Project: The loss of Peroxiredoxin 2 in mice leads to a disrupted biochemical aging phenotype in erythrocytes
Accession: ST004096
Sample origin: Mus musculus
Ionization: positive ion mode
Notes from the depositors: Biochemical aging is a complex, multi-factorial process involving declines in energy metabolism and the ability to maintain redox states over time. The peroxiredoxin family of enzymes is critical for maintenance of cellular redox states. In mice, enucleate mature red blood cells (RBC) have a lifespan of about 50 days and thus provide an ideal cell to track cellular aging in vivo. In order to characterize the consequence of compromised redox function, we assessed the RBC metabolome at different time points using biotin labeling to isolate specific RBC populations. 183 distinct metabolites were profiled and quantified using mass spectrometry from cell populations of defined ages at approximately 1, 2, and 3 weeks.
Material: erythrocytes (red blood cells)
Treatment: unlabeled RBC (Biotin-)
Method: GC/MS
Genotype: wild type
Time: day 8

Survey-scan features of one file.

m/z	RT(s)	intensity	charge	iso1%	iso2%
56.1	368	1.1e5	-	-	-
206.1	368	7.3e4	-	-	-
128.2	369	1.9e5	-	-	-
114.1	369	1.5e5	-	-	-
70.1	369	1.1e5	-	-	-
143.2	369	9.7e4	-	-	-
59.1	369	1.6e5	-	-	-
201.3	369	6.7e4	-	-	-
196.3	369	6.4e4	-	-	-
174.2	370	1.2e5	-	-	-
214.1	371	1.3e5	-	-	-
203.2	372	2.7e5	-	-	-
159.2	372	8.4e4	-	-	-
145.3	372	2.8e5	-	-	-
309.4	372	2.3e5	-	-	-
175.0	372	2.3e5	-	-	-
166.0	372	2.0e5	-	-	-
309.9	372	2.0e5	-	-	-
287.6	372	1.8e5	-	-	-
187.3	372	1.8e5	-	-	-
84.1	372	1.7e5	-	-	-
278.4	372	1.7e5	-	-	-
220.4	372	1.7e5	-	-	-
252.1	372	1.5e5	-	-	-
51.1	372	1.3e5	-	-	-
306.9	372	1.0e5	-	-	-
62.1	372	9.9e4	-	-	-
306.1	372	9.3e4	-	-	-
150.1	372	3.0e5	-	-	-
79.1	372	2.9e5	1	11	26
290.3	372	2.8e5	-	-	-
102.1	372	2.8e5	-	-	-
106.1	372	2.7e5	-	-	-
290.8	372	2.6e5	-	-	-
113.1	372	2.6e5	-	-	-
85.1	372	2.4e5	-	-	-
287.0	372	2.4e5	-	-	-
176.1	372	2.4e5	-	-	-
129.1	372	2.4e5	-	-	-
289.2	372	2.4e5	-	-	-
279.9	372	2.3e5	-	-	-
238.1	372	2.3e5	-	-	-
96.1	372	2.3e5	-	-	-
66.1	372	1.9e5	-	-	-
254.1	372	1.9e5	-	-	-
164.0	372	1.8e5	-	-	-
63.0	372	1.7e5	-	-	-
219.5	372	1.7e5	-	-	-
239.2	372	1.7e5	-	-	-
101.0	372	1.6e5	-	-	-
202.4	372	1.5e5	-	-	-
97.0	372	1.3e5	-	-	-
86.2	372	1.3e5	-	-	-
237.0	372	1.3e5	-	-	-
109.0	372	1.2e5	-	-	-
277.6	372	1.2e5	-	-	-
83.1	372	1.2e5	-	-	-
143.1	372	1.2e5	-	-	-
124.2	372	1.1e5	-	-	-
53.1	372	1.1e5	-	-	-
52.1	372	1.1e5	-	-	-
67.0	372	9.6e4	-	-	-
111.1	372	7.5e4	-	-	-
110.0	372	7.5e4	-	-	-
80.0	372	7.5e4	-	-	-
108.1	372	6.9e4	-	-	-
186.4	372	6.8e4	-	-	-
265.0	372	6.6e4	-	-	-
64.1	372	6.4e4	-	-	-
129.9	372	2.7e5	-	-	-
158.1	372	2.4e5	-	-	-
308.9	372	2.4e5	-	-	-
288.4	372	2.3e5	-	-	-
289.6	372	2.1e5	-	-	-
266.5	372	2.0e5	-	-	-
88.0	372	1.5e5	-	-	-
68.1	372	1.2e5	-	-	-
82.1	372	1.1e5	-	-	-
218.3	372	8.9e4	-	-	-
160.1	373	2.0e5	-	-	-
126.1	374	1.9e5	-	-	-
144.1	374	1.4e5	-	-	-
99.1	374	2.0e5	-	-	-
114.1	374	1.5e5	-	-	-
54.1	374	1.2e5	-	-	-
98.2	374	8.6e4	-	-	-
280.9	374	8.2e4	-	-	-
169.8	374	1.8e5	-	-	-
170.3	374	2.6e5	-	-	-
171.2	374	9.6e4	-	-	-
197.2	375	1.8e5	-	-	-
132.7	375	7.0e4	-	-	-
298.5	378	1.0e5	-	-	-
110.2	378	9.1e4	-	-	-
170.1	378	6.4e4	-	-	-
209.1	379	8.7e4	-	-	-
191.3	379	1.2e5	-	-	-
86.3	379	9.7e4	-	-	-
175.3	379	7.5e4	-	-	-
113.6	379	6.3e4	-	-	-
221.1	380	2.5e5	1	22	-
263.2	380	1.6e5	1	31	22
219.1	380	1.5e5	-	-	-
192.2	380	8.2e4	-	-	-
191.0	380	1.9e5	-	-	-
188.2	380	1.8e5	-	-	-
133.1	380	1.5e5	-	-	-
146.1	380	1.4e5	-	-	-
205.3	380	7.0e4	-	-	-
341.1	380	8.0e4	-	-	-
281.1	381	1.0e5	-	-	-
71.3	381	7.6e4	-	-	-
266.9	381	6.5e4	-	-	-
169.3	381	1.1e5	-	-	-
57.2	381	7.6e4	-	-	-
205.5	382	7.3e4	-	-	-
56.2	382	7.9e4	-	-	-
158.1	383	1.1e5	-	-	-
224.4	383	6.5e4	-	-	-
86.0	384	8.3e4	-	-	-
72.1	384	2.5e5	-	-	-
205.3	384	6.2e4	-	-	-
266.2	385	1.7e5	-	-	-
151.1	385	1.4e5	-	-	-
267.2	385	8.8e4	-	-	-
178.1	385	6.9e4	-	-	-
225.1	385	6.7e4	-	-	-
316.2	385	2.5e5	-	-	-
155.1	385	9.4e4	-	-	-
221.2	385	9.3e4	-	-	-
174.2	385	8.6e4	-	-	-
294.3	385	7.9e4	-	-	-
250.1	385	6.5e4	-	-	-
300.2	385	6.2e4	1	27	-
170.2	385	6.2e4	-	-	-
188.3	385	7.3e4	-	-	-
216.1	386	2.1e5	1	24	-
66.0	386	1.2e5	-	-	-
139.6	386	1.1e5	-	-	-
141.2	386	2.1e5	-	-	-
140.9	386	1.9e5	-	-	-
140.2	386	1.1e5	-	-	-
146.5	386	1.9e5	-	-	-
208.1	387	1.7e5	-	-	-
148.1	387	1.7e5	-	-	-
167.2	387	8.2e4	-	-	-
193.1	387	7.7e4	-	-	-
58.1	387	3.1e5	-	-	-
54.1	387	2.6e5	-	-	-
110.2	387	2.6e5	-	-	-
55.1	387	2.5e5	-	-	-
82.2	387	2.4e5	-	-	-
70.1	387	2.3e5	-	-	-
84.2	387	2.1e5	-	-	-
97.0	387	1.8e5	-	-	-
67.2	387	1.7e5	-	-	-
83.2	387	1.1e5	-	-	-
223.0	387	1.1e5	-	-	-
95.2	387	1.1e5	-	-	-
166.7	387	1.1e5	-	-	-
71.2	387	1.0e5	-	-	-
81.1	387	9.3e4	-	-	-
152.2	387	9.2e4	-	-	-
80.2	387	9.2e4	-	-	-
429.2	387	9.0e4	1	27	-
78.1	387	8.9e4	-	-	-
52.2	387	7.7e4	-	-	-
127.1	387	7.7e4	-	-	-
53.1	387	7.6e4	-	-	-
57.1	388	2.1e5	-	-	-
324.8	388	7.4e4	-	-	-
341.1	388	1.9e5	-	-	-
116.0	389	7.7e4	-	-	-
71.6	389	7.3e4	-	-	-
86.1	390	2.5e5	-	-	-
100.1	390	1.3e5	-	-	-
191.1	390	8.1e4	-	-	-
130.2	390	8.1e4	-	-	-
173.3	390	2.0e5	-	-	-
133.1	390	1.5e5	-	-	-
59.2	390	1.1e5	-	-	-
276.3	390	8.4e4	-	-	-
146.0	390	9.2e4	-	-	-
130.9	390	8.2e4	-	-	-
206.5	390	1.2e5	-	-	-
67.9	392	7.5e4	-	-	-
192.2	392	7.4e4	-	-	-
143.1	392	6.8e4	-	-	-
55.1	392	1.4e5	-	-	-
109.1	392	9.8e4	-	-	-
149.2	392	8.2e4	-	-	-
117.2	392	7.5e4	-	-	-
265.3	392	6.8e4	-	-	-
81.2	392	6.4e4	-	-	-
113.2	392	6.3e4	-	-	-
96.1	392	2.5e5	-	-	-
68.2	392	2.4e5	-	-	-
177.1	392	2.3e5	-	-	-
98.1	392	2.2e5	-	-	-
104.0	392	2.1e5	-	-	-
